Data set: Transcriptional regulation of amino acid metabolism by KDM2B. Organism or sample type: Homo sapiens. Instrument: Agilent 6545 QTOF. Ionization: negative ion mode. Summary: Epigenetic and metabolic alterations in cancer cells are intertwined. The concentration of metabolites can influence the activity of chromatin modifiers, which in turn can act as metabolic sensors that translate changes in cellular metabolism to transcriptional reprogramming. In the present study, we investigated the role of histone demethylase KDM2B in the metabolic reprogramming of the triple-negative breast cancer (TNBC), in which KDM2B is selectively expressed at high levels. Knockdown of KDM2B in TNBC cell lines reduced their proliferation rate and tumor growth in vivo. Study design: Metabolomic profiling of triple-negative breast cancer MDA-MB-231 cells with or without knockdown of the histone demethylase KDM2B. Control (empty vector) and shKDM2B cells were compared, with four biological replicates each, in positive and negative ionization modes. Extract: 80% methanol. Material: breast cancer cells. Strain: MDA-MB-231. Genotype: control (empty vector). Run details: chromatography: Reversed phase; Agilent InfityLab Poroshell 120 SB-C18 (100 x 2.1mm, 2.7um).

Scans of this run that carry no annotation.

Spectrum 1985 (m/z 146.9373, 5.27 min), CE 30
72.9502|100
79.9739|77
128.0000|81

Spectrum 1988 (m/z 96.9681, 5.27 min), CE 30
78.9574|100
79.9555|6

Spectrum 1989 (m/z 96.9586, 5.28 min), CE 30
78.9574|72
79.9556|5
96.9584|100

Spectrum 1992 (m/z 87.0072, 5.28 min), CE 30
51.5841|24
65.7684|23
71.6436|41
87.0074|100

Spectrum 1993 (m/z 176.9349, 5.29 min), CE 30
72.9496|2
78.9574|45
92.9947|6
100.0066|12
101.0036|100
113.0007|5
131.0140|8
141.8673|17
146.0256|16
147.9630|2
158.9248|16
159.8772|3
174.0090|3
175.0038|18
176.9346|25

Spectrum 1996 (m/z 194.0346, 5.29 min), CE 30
60.0127|9
61.0087|37
88.0075|39
89.0035|97
90.9320|14
92.9275|17
93.9988|11
102.9997|9
116.0022|22
116.9991|42
118.0312|10
119.0140|16
130.9909|100
134.0246|14
146.0258|12
154.9933|11
158.8449|68
162.8374|43
164.0369|16
190.0039|14
190.9990|22
192.0170|11

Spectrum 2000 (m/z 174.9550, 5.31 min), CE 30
72.9916|2
75.0074|3
100.0075|9
101.0035|19
118.9646|9
130.9426|4
145.0284|4
146.0257|7
146.9592|100
154.9915|2
160.9758|3

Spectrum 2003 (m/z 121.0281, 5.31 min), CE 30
69.9288|4
77.9542|4
80.0384|4
88.9707|4
121.0280|100

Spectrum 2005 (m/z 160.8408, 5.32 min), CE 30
57.0329|6
58.9935|4
72.9916|6
99.0434|9
100.0077|7
101.0037|37
116.9273|3
132.9799|7
160.8403|100

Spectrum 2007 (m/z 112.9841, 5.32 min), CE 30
68.9943|100
71.3238|2
112.9848|4

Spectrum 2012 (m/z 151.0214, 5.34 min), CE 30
58.9574|9
104.0195|23
105.0158|100
130.9909|31

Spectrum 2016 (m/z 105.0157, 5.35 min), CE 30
57.5180|38
71.2672|96
77.8994|40
97.4565|40
101.5207|38
105.0178|100

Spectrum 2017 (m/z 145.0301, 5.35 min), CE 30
71.0395|9
72.9479|12
75.0130|8
87.0244|25
101.0036|11
131.0222|9
145.0300|100

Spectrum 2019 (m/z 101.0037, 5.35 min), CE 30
54.9675|8
66.5869|8
70.4251|9
70.6571|9
72.1885|14
101.0037|100

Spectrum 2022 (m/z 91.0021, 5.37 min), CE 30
53.6444|100
70.7169|90

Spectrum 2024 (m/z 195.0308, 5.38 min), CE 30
61.0088|5
89.0034|13
92.9275|4
116.9992|5
130.9908|11
160.8403|100
190.9990|4
193.0149|5
195.0301|2

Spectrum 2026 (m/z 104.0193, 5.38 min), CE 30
72.1008|100
72.9916|92
85.1114|71

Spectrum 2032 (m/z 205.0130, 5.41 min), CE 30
58.9935|2
72.9916|3
75.0074|4
87.9237|2
98.0597|4
101.0036|4
103.0632|3
120.9889|3
125.8719|12
130.0168|14
130.1348|2
131.0121|22
157.8616|16
158.0106|43
159.0082|100
160.8402|7
161.0223|6
161.8491|10
176.9702|4
205.0131|3

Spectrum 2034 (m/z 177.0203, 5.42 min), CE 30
62.9873|2
70.8943|2
78.9574|52
92.9947|7
100.0070|13
101.0036|100
113.0007|7
115.0190|2
118.8983|2
131.0137|6
141.8675|22
146.0259|10
148.9564|2
158.9249|23
159.8772|3
175.0041|21

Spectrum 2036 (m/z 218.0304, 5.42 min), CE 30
68.9942|5
74.9766|2
83.0487|6
86.0085|3
87.0051|4
88.0388|3
112.9837|10
127.8683|5
131.0123|2
145.0499|7
155.0116|2
156.1250|1
159.8580|6
173.0269|2
187.8707|2
194.1752|2
200.0193|1
218.0310|100

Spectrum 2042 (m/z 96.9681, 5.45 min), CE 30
78.9574|100
79.9559|7

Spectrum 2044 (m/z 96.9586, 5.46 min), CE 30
70.9380|3
78.9574|69
79.9555|5
96.9584|100

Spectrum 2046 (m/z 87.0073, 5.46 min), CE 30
54.3360|27
62.6318|30
72.9484|31
87.0074|100

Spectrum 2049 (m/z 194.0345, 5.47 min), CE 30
60.0122|17
61.0086|38
88.0075|26
89.0034|78
90.9320|12
92.9275|18
96.9683|8
101.0036|8
106.1073|8
116.0022|8
116.9993|22
119.0140|18
130.9910|100
136.8970|7
158.8448|50
160.8402|10
162.8380|30
164.0369|10
169.8378|8
190.0039|10
190.9990|24
192.0196|13
194.0341|9

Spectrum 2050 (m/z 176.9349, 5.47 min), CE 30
78.9574|56
92.9947|7
98.0597|4
99.1238|2
100.0078|16
101.0036|100
113.0007|7
115.0202|2
131.0151|7
141.8670|16
146.0258|17
146.9592|2
147.9630|2
158.9244|21
174.0090|2
175.0036|24
176.9343|31

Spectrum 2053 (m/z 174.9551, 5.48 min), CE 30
98.0597|2
100.0077|7
101.0035|15
118.9645|10
131.0137|3
145.0301|3
146.0258|5
146.9592|100
154.9915|3
160.9758|3

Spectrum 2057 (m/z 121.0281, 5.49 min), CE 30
71.8702|5
73.4223|3
77.9509|3
100.0115|3
107.7273|4
121.0280|100

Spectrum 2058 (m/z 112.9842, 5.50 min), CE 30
68.9942|100
112.9848|5

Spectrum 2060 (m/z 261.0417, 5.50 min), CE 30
129.0199|28
130.0152|100
131.0123|61
216.0385|2
217.0326|16
218.0310|30
219.0268|4
243.0307|8
244.0248|9
261.0420|9

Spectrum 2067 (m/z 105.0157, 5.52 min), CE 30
51.1629|37
57.1429|36
59.2103|35
63.0547|42
64.8365|38
66.1082|42
68.7789|42
70.0293|37
71.2661|100
72.8327|41
75.4319|47
80.4229|49
105.0178|80

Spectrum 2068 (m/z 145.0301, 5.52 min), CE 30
64.9455|10
87.0244|20
101.0036|14
145.0299|100

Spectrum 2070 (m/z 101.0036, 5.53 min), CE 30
57.0333|12
58.9738|10
69.8977|11
101.0038|100

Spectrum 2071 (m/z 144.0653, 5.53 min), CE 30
72.0027|68
87.0244|100
99.9641|41
101.0036|47
135.1054|40

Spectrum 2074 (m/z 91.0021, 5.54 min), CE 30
60.8675|60
69.6721|63
71.6569|100

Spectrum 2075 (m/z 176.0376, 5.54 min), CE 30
72.9479|3
78.9573|50
86.1016|2
92.9947|8
98.0597|89
99.0630|3
100.0076|29
101.0035|100
113.0005|11
115.0190|3
118.9647|3
130.0180|3
131.0137|8
146.0257|27
146.9607|27
147.9630|5
148.9650|3
158.9246|17
161.9273|2
174.0090|6
176.0383|17

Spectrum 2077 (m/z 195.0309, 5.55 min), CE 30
61.0087|6
89.0034|16
92.9275|4
116.9981|7
130.9910|20
158.8468|2
160.8403|100
165.8918|2
190.9990|7
193.0158|6
195.0301|5

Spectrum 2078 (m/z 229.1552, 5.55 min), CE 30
97.0190|1
99.9243|2
115.0857|2
130.0857|21
131.0891|2
159.0064|1
184.8783|3
185.1648|30
185.8743|14
186.1678|3
210.8742|2
211.8711|3
229.1545|100

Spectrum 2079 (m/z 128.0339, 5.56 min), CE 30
72.6779|36
72.9490|42
128.0344|100

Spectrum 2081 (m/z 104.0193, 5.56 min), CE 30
72.0979|98
72.9916|100
98.2387|66
98.3487|60

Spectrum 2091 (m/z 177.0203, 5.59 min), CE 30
78.9574|37
92.9947|6
98.0597|100
99.0633|9
100.0077|8
101.0036|69
113.0007|5
131.0137|6
141.8671|9
146.0256|11
148.0433|3
158.9250|12
175.0036|15
